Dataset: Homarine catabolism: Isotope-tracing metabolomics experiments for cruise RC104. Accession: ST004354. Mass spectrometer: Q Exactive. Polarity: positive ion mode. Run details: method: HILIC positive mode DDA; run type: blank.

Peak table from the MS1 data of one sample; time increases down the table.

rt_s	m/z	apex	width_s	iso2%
758	132.9659	7.0e3	24	-
759	83.0177	1.2e4	22	-
759	158.0964	7.2e3	14	-
759	145.9854	6.7e3	11	-
760	123.1122	1.1e4	26	-
760	91.5428	1.1e4	50	-
760	452.9271	7.3e3	16	-
760	179.0636	7.2e3	18	-
760	122.9688	7.1e3	14	-
761	134.0448	1.5e4	32	-
761	65.0267	8.5e3	24	-
761	182.0278	8.2e3	35	-
761	61.0485	7.7e3	11	-
761	209.0701	7.4e3	12	-
761	195.0877	7.3e3	18	-
761	120.0326	6.6e3	11	-
764	107.0606	8.8e3	14	-
764	145.0276	8.4e3	8	-
764	176.0254	7.3e3	14	-
764	127.0172	6.3e3	36	-
765	142.0480	2.1e4	69	-
765	62.9824	1.0e4	13	-
765	114.1045	9.5e3	79	-
765	269.9737	8.5e3	44	-
765	480.9396	6.2e3	13	-
767	383.3991	3.1e4	195	-
767	353.9810	9.5e3	15	-
767	409.9839	9.3e3	25	-
767	224.9871	9.2e3	14	-
767	192.9539	8.6e3	24	-
767	126.0204	6.2e3	14	-
768	95.0495	3.4e4	21	-
768	223.0500	1.4e4	156	-
768	132.1019	9.8e3	114	-
768	167.0126	6.4e3	10	-
768	628.9075	6.0e3	22	-
770	267.9762	3.2e4	172	-
770	261.1431	7.9e3	17	-
770	147.0077	6.9e3	22	-
771	320.1091	1.9e4	26	-
